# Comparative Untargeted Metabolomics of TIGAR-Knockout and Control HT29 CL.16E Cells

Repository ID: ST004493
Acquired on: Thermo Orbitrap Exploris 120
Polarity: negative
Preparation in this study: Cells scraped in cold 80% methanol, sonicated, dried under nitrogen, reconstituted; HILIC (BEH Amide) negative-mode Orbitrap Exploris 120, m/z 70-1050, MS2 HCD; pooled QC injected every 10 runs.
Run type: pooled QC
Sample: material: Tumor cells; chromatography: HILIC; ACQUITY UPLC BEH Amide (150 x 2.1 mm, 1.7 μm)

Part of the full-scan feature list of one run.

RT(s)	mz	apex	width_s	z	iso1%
57	314.078	4.9e5	2	-	-
57	661.145	5.3e6	2	1	20
57	313.079	2.4e6	2	-	-
57	613.128	1.0e6	2	1	20
57	240.059	7.4e5	2	-	-
57	597.133	4.7e6	2	1	20
57	279.233	3.2e6	2	1	19
57	269.249	2.4e6	2	1	20
57	535.132	1.2e6	2	1	18
57	267.233	1.2e6	3	1	25
57	549.115	6.4e5	1	-	-
57	635.121	5.9e5	1	-	-
57	253.217	4.0e6	3	1	20
57	533.120	2.2e6	2	1	14
57	366.030	8.8e5	2	-	-
57	170.997	8.0e5	4	-	-
57	471.120	6.9e5	2	-	-
57	244.138	6.1e5	3	-	-
57	368.027	5.7e5	2	-	-
57	635.162	5.2e5	1	-	-
57	571.150	4.9e5	1	-	-
58	138.020	2.2e6	1	-	-
58	116.929	1.9e6	5	-	-
58	461.116	6.4e5	2	-	-
58	71.014	2.8e6	1	-	-
58	119.017	2.0e6	3	-	-
58	215.093	7.2e5	6	-	-
58	341.269	1.1e6	2	1	29
58	99.009	9.2e5	2	-	-
58	605.406	8.5e5	2	1	40
58	277.181	5.8e5	2	-	-
59	152.035	2.1e6	2	-	-
59	342.247	1.1e6	2	1	26
59	153.982	9.8e5	5	-	-
59	239.202	5.8e5	2	1	15
59	177.092	5.6e5	2	-	-
59	71.014	2.8e6	1	-	-
59	232.968	2.3e6	5	1	12
59	697.392	2.0e6	2	1	43
59	553.249	5.4e5	2	1	50
59	165.019	1.4e6	5	-	-
59	443.247	5.9e5	2	-	-
59	71.014	2.3e6	3	-	-
59	205.160	9.5e5	1	1	17
59	121.030	9.4e5	2	-	-
59	225.186	5.9e5	2	-	-
59	279.969	4.7e5	5	-	-
60	468.288	8.2e5	2	1	30
60	205.160	1.2e6	1	1	14
60	385.253	5.5e5	2	-	-
60	80.965	1.2e6	4	-	-
60	213.186	1.1e6	2	1	14
60	234.965	7.3e5	5	-	-
60	160.911	9.8e5	7	-	-
60	343.170	8.6e5	2	1	30
61	183.070	1.6e6	4	-	-
61	284.223	5.8e5	2	-	-
61	166.051	4.7e5	1	-	-
61	80.965	2.1e6	1	-	-
61	228.007	1.4e6	5	-	-
61	153.982	9.5e5	3	-	-
61	230.004	5.1e5	6	1	26
61	137.941	4.2e6	3	-	-
61	80.974	1.1e6	1	-	-
61	381.191	7.8e5	2	-	-
61	541.190	7.7e5	2	1	50
62	410.221	5.5e6	1	1	23
62	220.029	1.6e6	2	-	-
62	437.240	9.4e5	1	-	-
62	224.028	7.7e5	2	-	-
62	139.982	7.4e5	2	-	-
62	389.076	6.9e5	2	-	-
62	271.076	6.4e5	2	-	-
62	337.206	6.3e5	4	-	-
62	276.030	6.3e5	4	-	-
62	167.020	6.2e5	2	-	-
62	479.278	5.7e5	2	-	-
62	359.546	4.9e5	2	-	-
62	223.028	4.8e6	2	1	7
62	199.170	4.2e6	2	1	15
62	239.060	3.9e6	2	-	-
62	157.123	3.8e6	2	1	11
62	336.327	2.6e6	2	1	25
62	323.116	1.2e6	2	2	42
62	417.250	1.0e6	2	-	-
62	515.351	9.6e5	2	1	30
62	248.035	9.4e5	15	-	-
62	526.281	8.9e5	2	1	34
62	81.972	7.4e5	2	-	-
62	157.051	7.3e5	4	-	-
62	187.097	6.1e5	2	-	-
62	268.600	6.1e5	2	-	-
62	241.056	4.8e5	2	-	-
62	297.244	3.3e6	2	1	17
62	335.186	2.2e6	2	1	31
62	519.252	2.2e6	2	1	26
62	80.974	1.7e6	2	-	-
62	340.203	1.7e6	39	-	-
62	555.273	1.5e6	2	-	-
62	282.280	1.3e6	2	1	19
62	479.374	1.3e6	1	1	26
62	447.090	1.3e6	2	1	22
62	352.322	9.1e5	4	1	29
62	95.976	9.0e5	6	-	-
62	186.077	8.6e5	2	-	-
62	503.281	8.2e5	2	1	34
62	109.942	8.0e5	35	-	-
62	169.123	6.6e5	2	-	-
62	277.014	6.0e5	3	-	-
62	291.160	5.5e5	3	-	-
62	277.145	5.4e5	2	-	-
62	240.059	5.4e5	2	-	-
62	177.023	5.3e5	3	-	-
62	300.039	5.3e5	2	-	-
63	281.249	4.2e6	2	1	17
63	289.102	4.2e6	2	1	15
63	202.079	4.1e6	3	1	17
63	255.114	2.9e6	2	1	16
63	310.141	2.6e6	4	1	15
63	269.212	2.5e6	2	1	17
63	241.119	2.4e6	4	1	12
63	337.311	1.1e6	2	1	33
63	203.087	1.1e6	3	-	-
63	331.268	9.6e5	2	-	-
63	350.306	9.3e5	2	-	-
63	268.130	8.9e5	4	-	-
63	248.080	8.5e5	8	2	34
63	208.065	7.7e5	2	-	-
63	239.104	7.5e5	4	-	-
63	295.228	6.2e5	2	-	-
63	271.228	5.1e5	2	-	-
63	312.157	5.1e5	2	-	-
63	511.304	5.1e5	2	-	-
63	381.231	5.0e5	4	-	-
63	197.093	4.9e5	3	-	-
63	341.195	4.7e5	3	-	-
63	498.289	4.6e6	2	1	29
63	212.012	1.9e6	8	1	12
63	181.051	1.7e6	2	-	-
63	393.277	1.7e6	1	1	20
63	186.113	1.1e6	2	-	-
63	277.096	8.8e5	3	-	-
63	278.249	8.1e5	3	-	-
63	421.226	6.8e5	3	-	-
63	558.256	6.3e5	3	-	-
63	498.355	6.0e5	1	-	-
63	398.104	5.9e5	3	-	-
63	324.291	5.7e5	2	-	-
63	293.180	5.7e5	15	-	-
63	185.045	5.1e5	2	-	-
63	312.172	5.0e5	4	-	-
63	391.262	4.8e5	1	-	-
63	76.970	4.2e6	24	-	-
63	121.972	4.2e6	1	-	-
63	116.929	3.4e6	7	-	-
63	125.016	3.3e6	3	-	-
63	199.061	3.2e6	7	1	11
63	185.155	2.8e6	2	1	13
63	119.017	2.4e6	11	-	-
63	254.249	2.0e6	2	1	14
63	256.192	1.7e6	2	1	23
63	288.128	1.4e6	2	-	-
63	299.026	1.4e6	4	-	-
63	326.188	1.3e6	20	-	-
63	143.071	8.8e5	2	-	-
63	866.538	8.7e5	2	1	66
63	226.036	8.0e5	2	-	-
63	365.246	7.2e5	1	-	-
63	99.009	5.9e5	5	-	-
63	112.015	4.9e5	4	-	-
63	137.941	4.8e6	3	-	-
63	192.049	2.5e6	2	1	9
63	225.008	9.5e5	3	-	-
63	89.965	5.4e5	4	-	-
64	120.975	9.3e5	4	-	-
64	173.118	4.9e6	2	1	10
64	296.260	2.5e6	2	1	18
64	79.957	4.9e6	2	-	-
64	87.009	3.9e6	3	-	-
64	120.979	2.5e6	4	-	-
64	121.980	8.2e5	4	-	-
65	379.062	3.4e6	2	1	17
65	160.911	1.3e6	5	-	-
65	297.047	6.9e5	3	-	-
65	183.139	5.4e5	3	-	-
65	120.973	5.0e5	3	-	-
65	161.036	4.9e5	2	-	-
65	139.076	5.3e6	4	-	-
65	414.213	2.5e6	2	1	27
65	294.244	1.4e6	3	1	24
65	326.032	8.3e5	2	-	-
65	129.019	7.7e5	8	-	-
65	226.181	7.2e5	2	-	-
65	559.521	6.9e5	2	1	51
65	310.239	6.8e5	2	1	25
65	483.273	6.3e5	2	1	21
65	324.255	4.8e5	1	-	-
65	165.041	1.3e6	1	-	-
65	127.014	1.2e6	2	-	-
65	389.121	8.1e5	6	-	-
